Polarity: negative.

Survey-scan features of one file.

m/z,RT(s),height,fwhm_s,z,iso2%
137.025,528,8.7e4,18,-,-
217.036,528,7.2e4,10,-,-
324.066,528,7.0e4,6,-,-
230.987,528,6.1e4,12,-,-
281.249,528,5.4e4,4,-,-
394.081,528,5.3e4,4,-,-
156.002,528,5.3e4,9,-,-
422.144,528,5.2e4,10,-,-
106.023,528,3.8e4,6,-,-
386.123,528,3.6e4,6,-,-
421.012,529,4.3e4,9,-,-
128.983,530,3.9e5,18,-,-
160.025,530,1.2e5,21,-,-
179.056,530,1.1e5,21,-,-
323.079,530,8.2e4,10,-,-
185.112,530,8.0e4,6,-,-
294.084,530,6.7e4,11,-,-
238.008,530,6.1e4,4,-,-
278.934,530,6.0e4,6,-,-
233.155,530,5.4e4,6,-,-
131.055,530,5.4e4,10,-,-
379.051,530,5.3e4,12,-,-
280.984,530,4.5e4,9,-,-
351.022,530,4.5e4,15,-,-
631.179,530,4.0e4,7,-,-
325.025,530,3.9e4,4,-,-
317.050,531,4.6e4,12,-,-
145.023,531,3.1e5,21,-,-
367.070,531,1.1e5,18,-,-
343.035,531,9.9e4,12,-,-
145.033,531,8.9e4,12,-,-
269.015,531,8.9e4,9,-,-
100.012,531,8.8e4,22,-,-
171.030,531,7.8e4,12,-,-
345.067,531,7.5e4,10,-,-
200.021,531,7.3e4,16,-,-
335.061,531,5.5e4,12,-,-
274.057,531,5.3e4,10,-,-
350.043,531,5.3e4,16,-,-
344.980,531,5.1e4,9,-,-
440.073,531,5.0e4,10,-,-
346.047,531,5.0e4,7,-,-
219.071,531,5.0e4,9,-,-
428.980,531,4.7e4,4,-,-
342.077,531,4.1e4,7,-,-
375.078,531,3.8e4,12,-,-
288.976,531,3.8e4,10,-,-
387.079,532,6.0e4,9,-,-
368.089,533,9.5e4,9,-,-
320.033,533,5.3e4,13,-,-
358.016,533,4.4e4,9,-,-
344.032,533,4.3e4,15,-,-
338.079,534,5.6e5,11,-,-
664.121,534,3.8e5,12,1,-
337.058,534,3.6e5,13,1,-
357.068,534,2.0e5,15,-,-
336.063,534,9.1e4,9,-,-
145.020,534,5.6e5,12,-,-
144.968,534,4.1e5,10,-,-
369.086,534,3.0e5,9,1,-
130.999,534,1.3e5,24,-,-
381.049,534,9.0e4,18,-,-
348.075,534,8.2e4,13,-,-
227.202,534,7.4e4,9,-,-
158.010,534,6.4e4,15,-,-
222.999,534,6.3e4,3,-,-
357.057,534,5.2e4,4,-,-
157.087,534,5.1e4,12,-,-
173.046,534,4.7e4,10,-,-
191.038,534,4.4e4,7,-,-
141.019,534,4.1e4,6,-,-
164.837,534,4.0e4,7,-,-
352.042,534,3.9e4,4,-,-
444.974,534,3.7e4,6,-,-
222.992,535,1.2e5,12,-,-
383.065,536,5.1e5,15,1,-
319.032,536,2.6e5,16,-,-
378.099,536,2.2e5,12,1,-
382.068,536,1.6e5,12,-,-
354.058,536,1.6e5,22,-,-
162.839,536,1.5e5,15,-,-
145.025,536,1.3e5,7,-,-
380.065,536,1.3e5,14,1,-
235.046,536,1.2e5,9,-,-
212.020,536,1.1e5,25,-,-
95.980,536,9.9e4,28,-,-
209.990,536,8.4e4,13,-,-
100.988,536,7.7e4,18,-,-
293.176,536,7.5e4,31,-,-
413.075,536,6.7e4,15,-,-
217.030,536,6.6e4,10,-,-
87.045,536,5.8e4,6,-,-
162.041,536,5.6e4,6,-,-
123.902,536,5.3e4,13,-,-
277.038,536,4.6e4,12,-,-
125.036,536,4.6e4,6,-,-
291.053,536,4.5e4,9,-,-
244.986,536,4.3e4,10,-,-
294.994,536,4.2e4,10,-,-
397.081,536,4.1e4,6,-,-
378.037,536,4.0e4,10,-,-
451.091,536,3.8e4,16,-,-
364.058,537,2.1e5,13,-,-
293.041,537,5.7e4,6,-,-
382.081,537,1.4e5,14,-,-
151.040,537,9.0e4,22,-,-
149.034,537,5.7e4,7,-,-
227.016,537,5.6e4,6,-,-
361.040,537,4.8e4,16,-,-
230.998,537,4.5e4,12,-,-
401.058,539,5.0e5,15,1,-
279.060,539,2.0e5,7,-,-
128.983,539,1.9e5,6,-,-
145.005,539,1.8e5,6,-,-
419.068,539,1.7e5,19,-,-
304.068,539,1.6e5,33,-,-
202.973,539,1.1e5,15,-,-
366.058,539,1.1e5,15,-,-
439.091,539,1.1e5,18,-,-
247.046,539,9.8e4,16,-,-
367.016,539,9.2e4,16,-,-
188.020,539,8.8e4,15,-,-
381.085,539,8.7e4,14,-,-
381.032,539,8.3e4,17,-,-
398.059,539,8.1e4,7,-,-
115.040,539,7.9e4,22,-,-
339.047,539,6.3e4,15,-,-
161.046,539,5.9e4,7,-,-
465.070,539,5.6e4,9,-,-
127.040,539,5.4e4,7,-,-
397.044,539,5.2e4,7,-,-
399.043,539,5.0e4,12,-,-
273.073,539,4.8e4,12,-,-
245.007,539,4.7e4,7,-,-
246.034,539,4.5e4,13,-,-
350.079,539,4.0e4,3,-,-
483.081,539,3.8e4,6,-,-
395.048,539,3.7e4,4,-,-
248.055,539,3.7e4,6,-,-
241.218,539,3.6e4,6,-,-
409.080,540,1.3e5,11,1,-
423.040,540,1.2e5,15,1,-
425.087,540,6.1e4,16,-,-
426.071,540,5.2e4,10,-,-
408.083,540,4.3e4,9,-,-
249.062,540,4.0e4,12,-,-
352.070,540,4.3e5,20,1,6
409.044,540,2.2e5,12,-,-
351.074,540,2.1e5,13,-,-
134.989,540,1.1e5,7,-,-
172.026,540,1.0e5,18,-,-
427.055,540,7.7e4,9,-,-
379.033,540,7.2e4,12,-,-
185.112,540,6.6e4,10,-,-
115.077,540,6.0e4,6,-,-
364.070,540,6.0e4,15,-,-
333.063,540,5.0e4,4,-,-
333.028,540,4.9e4,4,-,-
204.970,540,3.6e4,7,-,-
130.015,542,4.8e5,36,-,-
408.060,542,3.5e5,17,-,-
76.970,542,2.0e5,27,-,-
203.020,542,1.5e5,10,-,-
435.079,542,1.1e5,21,-,-
96.978,542,8.6e4,16,-,-
112.999,542,8.4e4,18,-,-
256.237,542,7.2e4,7,-,-
380.049,542,7.0e4,15,-,-
143.072,542,6.3e4,13,-,-
408.048,542,6.2e4,12,-,-
335.063,542,5.9e4,3,-,-
100.004,542,5.9e4,6,-,-
152.036,542,5.7e4,13,-,-
122.025,542,5.5e4,10,-,-
343.053,542,4.9e4,3,-,-
405.049,542,4.0e4,19,-,-
407.028,542,3.6e4,9,-,-
343.029,543,7.7e4,6,-,-
341.074,543,3.1e5,9,1,-
238.979,543,2.0e5,21,-,-
219.176,543,1.8e5,27,-,-
331.072,543,1.8e5,20,1,-
74.025,543,1.6e5,25,-,-
277.057,543,1.5e5,28,-,-
335.027,543,1.1e5,4,-,-
333.046,543,1.1e5,15,-,-
162.013,543,1.0e5,21,-,-
199.171,543,1.0e5,21,-,-
86.001,543,8.2e4,15,-,-
234.981,543,7.8e4,6,-,-
278.003,543,6.5e4,4,-,-
205.036,543,6.0e4,6,-,-
375.058,543,4.4e4,3,-,-
284.268,543,4.1e4,4,-,-
223.046,543,4.0e4,9,-,-
307.068,543,3.8e4,4,-,-
396.069,543,3.8e4,15,-,-
339.058,544,3.6e5,9,1,2
346.057,544,3.5e5,10,1,-
327.034,544,9.5e4,7,1,58
